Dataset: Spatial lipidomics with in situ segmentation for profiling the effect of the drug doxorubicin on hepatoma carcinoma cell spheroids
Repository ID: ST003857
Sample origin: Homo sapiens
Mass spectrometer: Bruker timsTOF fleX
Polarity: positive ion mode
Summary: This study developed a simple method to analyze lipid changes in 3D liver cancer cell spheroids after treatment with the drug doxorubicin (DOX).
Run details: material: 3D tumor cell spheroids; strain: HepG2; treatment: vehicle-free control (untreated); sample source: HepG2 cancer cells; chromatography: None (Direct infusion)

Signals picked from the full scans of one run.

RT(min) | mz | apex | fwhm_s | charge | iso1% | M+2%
0.19 | 359.973 | 4.5e3 | 1 | - | - | -
0.19 | 570.919 | 7.1e3 | 0 | - | - | -
0.19 | 357.973 | 5.5e3 | 1 | - | - | -
0.19 | 587.921 | 3.9e3 | 0 | - | - | -
0.19 | 497.982 | 3.8e3 | 0 | 1 | 43 | -
0.21 | 383.949 | 4.0e3 | 1 | - | - | -
0.21 | 357.973 | 7.0e3 | 1 | 1 | 27 | 64
0.21 | 570.919 | 4.5e3 | 1 | 1 | 31 | -
0.21 | 247.085 | 3.9e3 | 1 | 1 | 13 | -
0.21 | 274.270 | 4.3e3 | 1 | - | - | -
0.21 | 375.983 | 3.8e3 | 1 | 1 | 31 | -
0.22 | 570.919 | 7.6e3 | 1 | 1 | 26 | -
0.22 | 587.921 | 4.3e3 | 1 | - | - | -
0.22 | 375.983 | 4.1e3 | 1 | - | - | -
0.22 | 247.085 | 3.9e3 | 1 | 1 | 21 | -
0.23 | 433.234 | 6.6e3 | 1 | - | - | -
0.23 | 570.919 | 8.9e3 | 0 | - | - | -
0.23 | 723.935 | 3.6e3 | 0 | - | - | -
0.24 | 365.013 | 8.8e3 | 0 | 1 | 20 | -
0.24 | 347.003 | 5.9e3 | 0 | 1 | 23 | -
0.24 | 365.102 | 3.8e3 | 0 | - | - | -
0.25 | 381.813 | 1.9e4 | 0 | - | - | -
0.25 | 495.708 | 1.8e4 | 0 | - | - | -
0.25 | 494.716 | 5.8e3 | 0 | - | - | -
0.25 | 360.702 | 5.1e3 | 0 | - | - | -
0.25 | 364.811 | 4.9e3 | 0 | - | - | -
0.25 | 246.806 | 4.4e3 | 0 | - | - | -
0.25 | 386.812 | 3.6e3 | 0 | - | - | -
0.25 | 365.013 | 1.6e4 | 0 | 1 | 16 | -
0.25 | 365.101 | 1.4e4 | 0 | 1 | 14 | -
0.25 | 347.003 | 9.4e3 | 0 | 1 | 24 | -
0.25 | 192.978 | 7.9e3 | 0 | - | - | -
0.25 | 210.988 | 7.6e3 | 0 | - | - | -
0.25 | 386.995 | 5.1e3 | 0 | - | - | -
0.25 | 345.995 | 4.2e3 | 0 | - | - | -
0.25 | 364.006 | 4.2e3 | 0 | - | - | -
0.25 | 321.024 | 4.0e3 | 0 | - | - | -
0.25 | 228.999 | 3.7e3 | 0 | - | - | -
0.26 | 570.919 | 1.1e4 | 1 | 1 | 29 | -
0.26 | 198.994 | 5.5e3 | 0 | - | - | -
0.26 | 723.935 | 3.6e3 | 1 | 1 | 36 | 15
0.26 | 495.708 | 1.7e4 | 0 | - | - | -
0.26 | 364.811 | 7.4e3 | 0 | - | - | -
0.26 | 250.916 | 5.3e3 | 0 | 1 | 6 | -
0.27 | 365.101 | 5.9e3 | 0 | 1 | 16 | -
0.27 | 365.013 | 5.7e3 | 0 | 1 | 15 | -
0.28 | 497.982 | 4.8e3 | 1 | - | - | -
0.28 | 433.234 | 7.2e3 | 0 | - | - | -
0.29 | 250.916 | 3.9e3 | 0 | - | - | -
0.30 | 433.234 | 1.3e4 | 1 | 1 | 36 | 9
0.30 | 250.916 | 4.5e3 | 0 | - | - | -
0.31 | 274.271 | 5.5e3 | 1 | 1 | 20 | -
0.31 | 357.973 | 1.0e4 | 3 | - | - | -
0.31 | 247.085 | 4.8e3 | 2 | - | - | -
0.31 | 723.936 | 4.6e3 | 1 | 1 | 38 | 14
0.31 | 570.919 | 1.3e4 | 1 | 1 | 27 | 9
0.31 | 587.922 | 7.3e3 | 0 | 1 | 31 | 8
0.31 | 359.973 | 6.3e3 | 3 | - | - | -
0.31 | 497.982 | 5.0e3 | 3 | 1 | 40 | -
0.32 | 433.234 | 1.2e4 | 0 | 1 | 34 | 9
0.33 | 347.003 | 1.7e4 | 0 | 1 | 24 | -
0.33 | 192.978 | 9.6e3 | 0 | - | - | -
0.33 | 210.988 | 9.6e3 | 0 | - | - | -
0.33 | 364.006 | 8.8e3 | 0 | - | - | -
0.33 | 345.995 | 7.5e3 | 0 | - | - | -
0.33 | 386.995 | 7.1e3 | 0 | - | - | -
0.33 | 321.024 | 6.7e3 | 0 | - | - | -
0.33 | 375.984 | 5.8e3 | 2 | 1 | 27 | 9
0.33 | 501.028 | 5.8e3 | 1 | - | - | -
0.33 | 383.024 | 4.9e3 | 0 | - | - | -
0.33 | 228.999 | 4.7e3 | 1 | - | - | -
0.33 | 198.995 | 4.4e3 | 0 | - | - | -
0.33 | 368.984 | 3.9e3 | 0 | - | - | -
0.33 | 406.938 | 3.8e3 | 0 | 1 | 15 | -
0.33 | 384.956 | 3.5e3 | 0 | 1 | 18 | -
0.33 | 345.969 | 6.7e3 | 3 | 1 | 23 | 3
0.33 | 382.821 | 8.9e3 | 1 | - | - | -
0.33 | 381.813 | 5.5e3 | 1 | - | - | -
0.34 | 365.013 | 8.7e3 | 0 | 1 | 18 | -
0.34 | 365.101 | 7.3e3 | 0 | 1 | 16 | -
0.34 | 347.003 | 5.3e3 | 0 | 1 | 22 | -
0.34 | 570.919 | 5.9e3 | 1 | - | - | -
0.34 | 497.982 | 4.1e3 | 1 | 1 | 43 | -
0.34 | 587.921 | 3.6e3 | 1 | - | - | -
0.35 | 357.973 | 7.3e3 | 1 | 1 | 26 | 64
0.35 | 375.984 | 4.0e3 | 1 | 1 | 23 | -
0.36 | 433.234 | 5.6e3 | 1 | - | - | -
0.36 | 357.974 | 6.3e3 | 0 | 1 | 28 | 69
0.36 | 570.919 | 4.6e3 | 0 | - | - | -
0.36 | 375.984 | 4.5e3 | 0 | 1 | 24 | -
0.37 | 274.271 | 4.4e3 | 0 | 1 | 17 | -
0.38 | 344.965 | 1.6e4 | 0 | 1 | 17 | -
0.38 | 357.973 | 5.4e3 | 0 | 1 | 28 | 53
0.39 | 344.965 | 1.5e4 | 0 | 1 | 17 | 7
0.39 | 357.974 | 4.9e3 | 0 | 1 | 29 | 51
0.39 | 433.233 | 4.3e3 | 1 | - | - | -
0.40 | 362.973 | 7.8e3 | 0 | - | - | -
0.40 | 344.965 | 6.2e3 | 0 | - | - | -
0.40 | 274.271 | 4.2e3 | 1 | 1 | 20 | -
0.40 | 433.234 | 6.1e3 | 0 | 1 | 35 | -
0.41 | 344.965 | 1.6e4 | 1 | 1 | 16 | -
0.41 | 357.973 | 5.8e3 | 1 | - | - | -
0.41 | 570.919 | 4.8e3 | 0 | 1 | 31 | -
0.41 | 375.984 | 3.5e3 | 1 | - | - | -
0.41 | 365.101 | 5.0e3 | 1 | - | - | -
0.42 | 274.271 | 3.8e3 | 1 | 1 | 25 | -
0.42 | 357.974 | 9.7e3 | 1 | 1 | 27 | 56
0.42 | 570.919 | 6.9e3 | 1 | 1 | 29 | 10
0.42 | 375.984 | 4.7e3 | 1 | 1 | 26 | 11
0.42 | 247.085 | 4.5e3 | 1 | 1 | 15 | -
0.42 | 587.922 | 4.2e3 | 1 | 1 | 30 | 10
0.42 | 497.982 | 4.4e3 | 1 | 1 | 44 | -
0.42 | 245.041 | 3.7e3 | 1 | - | - | -
0.42 | 203.059 | 3.5e3 | 1 | 1 | 16 | -
0.43 | 365.014 | 4.7e3 | 0 | 1 | 16 | -
0.43 | 365.101 | 1.4e4 | 0 | - | - | -
0.43 | 247.085 | 3.8e3 | 0 | - | - | -
0.43 | 570.919 | 5.9e3 | 1 | - | - | -
0.44 | 357.973 | 7.2e3 | 1 | - | - | -
0.44 | 375.984 | 4.3e3 | 1 | - | - | -
0.44 | 359.972 | 4.2e3 | 1 | - | - | -
0.44 | 365.101 | 1.5e4 | 0 | - | - | -
0.44 | 365.014 | 4.3e3 | 0 | 1 | 12 | -
0.44 | 247.085 | 4.0e3 | 1 | - | - | -
0.44 | 274.271 | 3.6e3 | 1 | - | - | -
0.45 | 250.916 | 5.3e3 | 0 | - | - | -
0.45 | 433.234 | 5.0e3 | 1 | 1 | 32 | -
0.45 | 357.973 | 7.2e3 | 1 | - | - | -
0.45 | 375.984 | 4.7e3 | 1 | - | - | -
0.45 | 359.973 | 4.0e3 | 1 | - | - | -
0.46 | 365.014 | 4.2e3 | 1 | - | - | -
0.46 | 497.983 | 4.5e3 | 1 | 1 | 39 | -
0.46 | 250.916 | 4.3e3 | 1 | - | - | -
0.46 | 247.085 | 4.8e3 | 1 | - | - | -
0.46 | 365.014 | 8.1e3 | 0 | 1 | 17 | -
0.46 | 347.003 | 5.8e3 | 0 | 1 | 22 | -
0.46 | 210.989 | 4.5e3 | 0 | - | - | -
0.46 | 192.978 | 3.6e3 | 0 | - | - | -
0.47 | 250.916 | 4.3e3 | 1 | - | - | -
0.48 | 365.014 | 4.1e3 | 1 | 1 | 13 | -
0.48 | 365.101 | 1.7e4 | 0 | 1 | 15 | -
0.48 | 433.234 | 8.1e3 | 1 | 1 | 32 | -
0.49 | 386.812 | 4.0e3 | 0 | - | - | -
0.49 | 250.916 | 4.0e3 | 1 | - | - | -
0.49 | 247.085 | 5.3e3 | 1 | 1 | 16 | -
0.49 | 203.059 | 3.6e3 | 1 | - | - | -
0.49 | 570.919 | 1.5e4 | 2 | 1 | 23 | -
0.49 | 357.973 | 1.1e4 | 2 | 1 | 26 | 62
0.49 | 587.921 | 8.4e3 | 2 | 1 | 25 | 6
0.49 | 375.984 | 6.7e3 | 2 | 1 | 25 | 9
0.49 | 723.935 | 5.8e3 | 2 | - | - | -
0.49 | 497.982 | 5.4e3 | 2 | 1 | 44 | 13
0.50 | 495.709 | 1.7e4 | 0 | - | - | -
0.50 | 360.702 | 1.1e4 | 1 | - | - | -
0.50 | 246.807 | 8.1e3 | 1 | - | - | -
0.50 | 494.716 | 5.8e3 | 0 | - | - | -
0.50 | 610.611 | 5.6e3 | 1 | - | - | -
0.50 | 364.811 | 5.5e3 | 0 | 1 | 9 | -
0.50 | 250.916 | 4.0e3 | 0 | 1 | 11 | -
0.50 | 386.812 | 3.7e3 | 0 | - | - | -
0.50 | 719.941 | 5.2e3 | 1 | 1 | 44 | -
0.50 | 722.929 | 3.8e3 | 2 | - | - | -
0.50 | 777.854 | 3.8e3 | 1 | 1 | 57 | -
0.51 | 250.916 | 3.7e3 | 1 | - | - | -
0.51 | 365.014 | 1.4e4 | 0 | - | - | -
0.51 | 347.003 | 1.0e4 | 0 | 1 | 24 | -
0.51 | 210.989 | 6.4e3 | 0 | - | - | -
0.51 | 192.978 | 5.7e3 | 0 | - | - | -
0.51 | 364.006 | 5.4e3 | 0 | - | - | -
0.51 | 345.996 | 3.8e3 | 0 | - | - | -
0.52 | 383.950 | 3.7e3 | 1 | - | - | -
0.53 | 360.701 | 5.0e3 | 0 | - | - | -
0.53 | 570.919 | 1.4e4 | 0 | 1 | 29 | 9
0.53 | 587.922 | 9.1e3 | 0 | 1 | 29 | 10
0.53 | 274.271 | 6.7e3 | 0 | 1 | 19 | -
0.53 | 719.940 | 4.5e3 | 1 | - | - | -
0.53 | 569.912 | 4.0e3 | 0 | - | - | -
0.53 | 777.854 | 3.9e3 | 0 | 1 | 57 | 20
0.54 | 365.101 | 5.1e3 | 1 | - | - | -
0.54 | 494.716 | 4.6e3 | 1 | - | - | -
0.54 | 364.811 | 4.2e3 | 1 | - | - | -
0.54 | 610.611 | 4.2e3 | 1 | - | - | -
0.55 | 365.101 | 7.6e3 | 0 | 1 | 12 | -
0.56 | 247.085 | 4.0e3 | 1 | - | - | -
0.56 | 250.916 | 3.7e3 | 0 | - | - | -
0.56 | 570.919 | 9.0e3 | 0 | 1 | 30 | -
0.56 | 587.921 | 5.1e3 | 0 | 1 | 29 | -
0.56 | 723.935 | 3.8e3 | 0 | 1 | 39 | -
0.56 | 365.101 | 5.2e3 | 1 | - | - | -
0.57 | 433.234 | 5.5e3 | 1 | - | - | -
0.57 | 570.919 | 8.7e3 | 1 | 1 | 29 | 10
0.57 | 587.922 | 4.9e3 | 1 | 1 | 31 | -
0.58 | 357.973 | 6.5e3 | 1 | 1 | 28 | 64
0.58 | 570.919 | 6.3e3 | 1 | - | - | -
0.58 | 375.984 | 4.3e3 | 1 | 1 | 27 | -
0.58 | 247.085 | 4.2e3 | 0 | 1 | 18 | -
0.59 | 433.234 | 5.2e3 | 1 | - | - | -
0.59 | 274.271 | 3.6e3 | 1 | - | - | -
0.59 | 364.811 | 8.7e3 | 0 | - | - | -
0.59 | 250.916 | 6.2e3 | 0 | - | - | -
0.60 | 357.973 | 7.8e3 | 0 | 1 | 30 | 72
0.60 | 570.919 | 7.2e3 | 0 | 1 | 29 | -
0.60 | 497.983 | 5.1e3 | 0 | 1 | 41 | -
0.60 | 375.984 | 5.1e3 | 0 | 1 | 26 | -
0.60 | 587.921 | 4.1e3 | 0 | 1 | 30 | -
0.60 | 274.270 | 3.7e3 | 1 | - | - | -
0.60 | 250.916 | 6.6e3 | 0 | - | - | -
0.60 | 267.918 | 4.2e3 | 0 | - | - | -
0.61 | 365.101 | 5.4e3 | 0 | 1 | 15 | -
0.62 | 357.974 | 8.6e3 | 0 | 1 | 29 | 56
0.62 | 433.234 | 6.3e3 | 0 | 1 | 35 | -
0.62 | 274.271 | 5.0e3 | 1 | 1 | 20 | -
0.62 | 375.984 | 4.6e3 | 0 | 1 | 26 | -
0.62 | 247.085 | 4.2e3 | 0 | - | - | -
0.62 | 245.041 | 4.8e3 | 0 | - | - | -
0.62 | 497.982 | 4.6e3 | 0 | 1 | 38 | -
0.62 | 570.919 | 3.9e3 | 0 | - | - | -
0.62 | 203.059 | 3.7e3 | 0 | 1 | 14 | -
0.62 | 257.041 | 3.6e3 | 0 | 1 | 29 | -
0.63 | 357.973 | 1.1e4 | 0 | 1 | 25 | 46
0.63 | 375.984 | 6.9e3 | 0 | 1 | 22 | 9
0.63 | 570.919 | 6.8e3 | 0 | 1 | 29 | 12
0.63 | 433.234 | 5.8e3 | 0 | 1 | 32 | 7
0.63 | 247.085 | 4.8e3 | 0 | 1 | 16 | -
0.63 | 274.270 | 4.6e3 | 0 | - | - | -
0.63 | 497.982 | 4.5e3 | 0 | 1 | 38 | 13
0.65 | 433.234 | 6.1e3 | 1 | 1 | 36 | 12
0.65 | 357.973 | 5.6e3 | 1 | 1 | 29 | 63
0.65 | 245.041 | 3.7e3 | 1 | - | - | -
0.65 | 375.984 | 3.6e3 | 1 | 1 | 29 | -
0.65 | 570.919 | 4.0e3 | 1 | 1 | 30 | -
0.66 | 570.919 | 6.2e3 | 1 | 1 | 31 | 10
0.66 | 375.984 | 5.4e3 | 1 | 1 | 19 | 9
0.66 | 247.085 | 3.7e3 | 1 | 1 | 14 | -
0.66 | 357.974 | 7.4e3 | 1 | 1 | 33 | 62
0.66 | 587.922 | 4.4e3 | 1 | 1 | 23 | 10
0.66 | 365.101 | 3.5e3 | 1 | - | - | -
0.66 | 250.916 | 4.4e3 | 0 | - | - | -
0.67 | 570.919 | 7.7e3 | 1 | 1 | 27 | 11
0.67 | 587.921 | 4.1e3 | 1 | 1 | 33 | 9
0.67 | 357.973 | 6.4e3 | 1 | 1 | 25 | 63
0.67 | 365.101 | 4.0e3 | 0 | - | - | -
0.67 | 375.984 | 3.9e3 | 1 | 1 | 30 | 8
0.67 | 274.270 | 3.6e3 | 1 | 1 | 17 | -
0.68 | 433.234 | 1.1e4 | 0 | 1 | 30 | -
0.68 | 433.234 | 5.9e3 | 1 | 1 | 29 | -
0.68 | 274.271 | 3.9e3 | 1 | - | - | -
0.69 | 344.965 | 1.9e4 | 1 | - | - | -
0.69 | 359.973 | 3.5e3 | 1 | - | - | -
0.70 | 344.965 | 1.9e4 | 1 | - | - | -
0.70 | 357.973 | 6.0e3 | 1 | - | - | -
0.70 | 274.271 | 3.6e3 | 1 | - | - | -
0.71 | 247.085 | 5.0e3 | 1 | 1 | 15 | -
0.71 | 345.969 | 3.9e3 | 1 | - | - | -
0.71 | 359.972 | 4.8e3 | 1 | 1 | 35 | -
0.72 | 433.234 | 8.2e3 | 1 | 1 | 31 | -
0.72 | 365.101 | 3.8e3 | 0 | 1 | 18 | -
0.73 | 274.040 | 5.6e3 | 1 | - | - | -
0.73 | 570.919 | 5.9e3 | 1 | - | - | -
0.73 | 587.922 | 3.6e3 | 1 | - | - | -
0.74 | 433.234 | 9.1e3 | 0 | 1 | 36 | -
0.75 | 250.916 | 3.6e3 | 1 | - | - | -
0.75 | 247.085 | 4.0e3 | 1 | - | - | -
0.75 | 433.233 | 1.2e4 | 0 | 1 | 37 | -
0.76 | 357.973 | 9.5e3 | 0 | 1 | 25 | 59
0.76 | 375.984 | 4.9e3 | 1 | 1 | 24 | 14
0.76 | 723.935 | 4.5e3 | 0 | 1 | 30 | 15
0.76 | 247.085 | 4.2e3 | 1 | - | - | -
0.76 | 497.982 | 3.9e3 | 1 | 1 | 38 | 14
0.76 | 719.941 | 3.5e3 | 1 | 1 | 54 | 31
0.76 | 570.919 | 1.3e4 | 0 | 1 | 29 | 11
0.76 | 587.922 | 7.2e3 | 1 | 1 | 26 | 8
0.76 | 274.271 | 3.5e3 | 1 | - | - | -
0.77 | 247.085 | 4.0e3 | 1 | - | - | -
0.77 | 357.973 | 9.7e3 | 1 | - | - | -
0.77 | 570.919 | 8.8e3 | 0 | - | - | -
0.77 | 359.973 | 5.9e3 | 1 | - | - | -
0.77 | 587.922 | 5.5e3 | 0 | - | - | -
0.77 | 375.984 | 5.5e3 | 1 | - | - | -
0.77 | 497.982 | 4.2e3 | 1 | 1 | 39 | -
0.77 | 382.821 | 1.9e4 | 0 | - | - | -
0.77 | 496.716 | 1.6e4 | 0 | - | - | -
0.77 | 381.814 | 1.2e4 | 0 | - | - | -
0.78 | 274.271 | 4.8e3 | 1 | - | - | -
0.78 | 570.919 | 1.0e4 | 1 | - | - | -
0.78 | 357.973 | 8.6e3 | 1 | - | - | -
0.78 | 359.973 | 5.5e3 | 1 | 1 | 39 | -
0.78 | 247.085 | 4.7e3 | 1 | 1 | 20 | -
0.78 | 375.984 | 4.5e3 | 1 | - | - | -
0.78 | 723.936 | 3.9e3 | 1 | 1 | 41 | 10
0.78 | 497.983 | 3.7e3 | 1 | 1 | 46 | 18
0.80 | 357.974 | 1.0e4 | 1 | 1 | 27 | 52
0.80 | 587.922 | 5.9e3 | 1 | - | - | -
0.80 | 375.984 | 5.5e3 | 1 | 1 | 30 | 9
0.80 | 497.983 | 3.8e3 | 1 | - | - | -
0.80 | 433.234 | 6.2e3 | 1 | - | - | -
0.80 | 274.271 | 4.1e3 | 1 | 1 | 15 | -
0.81 | 357.973 | 7.3e3 | 0 | 1 | 26 | 55
0.81 | 247.085 | 4.7e3 | 0 | - | - | -
0.81 | 375.984 | 4.1e3 | 0 | 1 | 24 | -
0.81 | 570.919 | 6.6e3 | 0 | 1 | 29 | -
0.81 | 587.922 | 3.7e3 | 0 | 1 | 29 | -
0.82 | 344.965 | 1.1e4 | 0 | - | - | -
0.82 | 274.271 | 4.0e3 | 1 | - | - | -
0.83 | 362.974 | 1.9e4 | 1 | 1 | 17 | -
0.83 | 357.973 | 6.0e3 | 1 | 1 | 28 | 58
0.83 | 570.919 | 4.1e3 | 1 | 1 | 28 | -
0.83 | 245.041 | 3.8e3 | 0 | - | - | -
0.84 | 365.101 | 6.3e3 | 0 | 1 | 17 | -
0.85 | 357.973 | 1.2e4 | 1 | - | - | -
0.85 | 359.972 | 4.9e3 | 1 | - | - | -
0.85 | 497.982 | 3.9e3 | 1 | - | - | -
0.85 | 365.013 | 8.6e3 | 0 | 1 | 17 | -
0.85 | 347.003 | 6.6e3 | 0 | - | - | -
0.85 | 210.988 | 4.6e3 | 0 | - | - | -
0.86 | 345.969 | 5.8e3 | 3 | 1 | 22 | 3
0.87 | 381.075 | 6.7e3 | 0 | - | - | -
0.87 | 433.234 | 1.3e4 | 0 | 1 | 36 | -
0.88 | 381.075 | 3.5e3 | 1 | - | - | -
0.88 | 357.973 | 1.1e4 | 1 | - | - | -
0.88 | 375.984 | 7.0e3 | 1 | - | - | -
0.88 | 359.973 | 5.5e3 | 2 | 1 | 33 | -
0.88 | 274.271 | 4.5e3 | 1 | 1 | 22 | -
0.88 | 247.085 | 4.1e3 | 0 | - | - | -
0.88 | 723.935 | 4.0e3 | 1 | 1 | 32 | 12
0.88 | 719.940 | 3.9e3 | 2 | 1 | 49 | 22
0.89 | 570.919 | 1.0e4 | 1 | 1 | 30 | -
0.89 | 587.922 | 6.8e3 | 1 | 1 | 21 | -
0.89 | 250.916 | 3.9e3 | 1 | - | - | -
0.89 | 365.101 | 1.0e4 | 0 | - | - | -
0.89 | 610.611 | 6.5e3 | 0 | - | - | -
0.89 | 380.821 | 3.9e3 | 0 | - | - | -
0.89 | 337.824 | 3.5e3 | 0 | - | - | -
0.90 | 433.234 | 6.0e3 | 1 | 1 | 33 | -
0.90 | 274.040 | 7.6e3 | 1 | - | - | -
0.90 | 497.982 | 4.4e3 | 1 | - | - | -
0.91 | 357.973 | 1.1e4 | 0 | - | - | -
0.91 | 375.984 | 6.8e3 | 0 | 1 | 30 | -
0.91 | 359.972 | 5.5e3 | 0 | - | - | -
0.91 | 247.085 | 4.5e3 | 1 | - | - | -
0.91 | 203.059 | 3.8e3 | 0 | 1 | 13 | -
0.91 | 245.041 | 3.7e3 | 1 | - | - | -
0.91 | 433.234 | 4.4e3 | 1 | - | - | -
0.91 | 274.271 | 3.5e3 | 1 | - | - | -
0.92 | 247.085 | 5.0e3 | 1 | - | - | -
0.92 | 365.101 | 1.9e4 | 0 | 1 | 13 | -
0.93 | 433.234 | 6.8e3 | 0 | - | - | -
0.93 | 274.270 | 4.8e3 | 0 | - | - | -
0.93 | 344.965 | 1.9e4 | 0 | 1 | 19 | -
0.93 | 365.101 | 1.5e4 | 0 | - | - | -
0.93 | 357.974 | 8.6e3 | 0 | 1 | 31 | 45
0.93 | 375.983 | 6.0e3 | 1 | - | - | -
0.93 | 247.085 | 4.5e3 | 0 | - | - | -
0.94 | 274.271 | 5.1e3 | 0 | - | - | -
0.94 | 512.498 | 4.7e3 | 0 | - | - | -
0.94 | 203.059 | 3.5e3 | 0 | - | - | -
0.94 | 357.973 | 8.3e3 | 1 | - | - | -
0.94 | 375.983 | 5.3e3 | 0 | - | - | -
0.94 | 247.085 | 3.8e3 | 1 | - | - | -
0.94 | 250.916 | 3.5e3 | 0 | - | - | -
0.94 | 365.101 | 1.5e4 | 0 | 1 | 15 | -
0.96 | 357.973 | 5.8e3 | 0 | - | - | -
0.96 | 245.041 | 4.1e3 | 0 | - | - | -
0.97 | 357.973 | 8.9e3 | 0 | 1 | 22 | 37
0.97 | 433.234 | 5.4e3 | 0 | 1 | 38 | -
0.97 | 375.984 | 5.1e3 | 0 | 1 | 24 | -
0.97 | 274.271 | 4.2e3 | 0 | - | - | -
0.97 | 247.085 | 3.8e3 | 0 | 1 | 21 | -
0.97 | 570.919 | 3.6e3 | 0 | - | - | -
0.98 | 365.013 | 3.5e3 | 0 | 1 | 16 | -
0.98 | 570.918 | 7.3e3 | 0 | 1 | 30 | -
0.98 | 433.234 | 7.3e3 | 1 | 1 | 35 | -
0.98 | 345.968 | 6.0e3 | 1 | - | - | -
0.98 | 274.271 | 5.7e3 | 1 | 1 | 21 | -
0.98 | 587.921 | 4.5e3 | 1 | - | - | -
0.98 | 497.982 | 4.4e3 | 1 | - | - | -
0.98 | 383.949 | 4.3e3 | 1 | 1 | 34 | -
0.98 | 365.101 | 6.2e3 | 1 | 1 | 17 | -
0.99 | 245.041 | 3.7e3 | 1 | - | - | -
0.99 | 247.085 | 3.8e3 | 1 | - | - | -
0.99 | 382.821 | 1.7e4 | 0 | - | - | -
0.99 | 570.919 | 1.2e4 | 1 | 1 | 27 | -
0.99 | 587.922 | 7.7e3 | 0 | 1 | 29 | -
0.99 | 359.973 | 5.6e3 | 1 | 1 | 37 | -
0.99 | 723.935 | 5.1e3 | 0 | 1 | 28 | -
1.00 | 365.101 | 4.7e3 | 0 | - | - | -
1.00 | 495.709 | 1.0e4 | 0 | - | - | -
1.00 | 360.702 | 6.2e3 | 0 | - | - | -
1.00 | 246.806 | 4.2e3 | 0 | - | - | -
1.00 | 250.916 | 4.1e3 | 0 | - | - | -
1.00 | 364.811 | 4.1e3 | 0 | - | - | -
1.00 | 570.919 | 1.3e4 | 1 | 1 | 26 | 9
1.00 | 357.973 | 1.1e4 | 1 | 1 | 27 | 58
1.00 | 587.921 | 7.0e3 | 1 | 1 | 31 | 11
1.00 | 375.983 | 6.2e3 | 1 | 1 | 22 | 10
1.00 | 723.935 | 5.4e3 | 1 | 1 | 31 | 11
1.00 | 247.085 | 5.3e3 | 1 | 1 | 14 | -
1.00 | 497.982 | 4.9e3 | 1 | 1 | 41 | -
1.00 | 719.941 | 4.0e3 | 1 | 1 | 43 | 33
1.00 | 569.911 | 3.6e3 | 1 | - | - | -
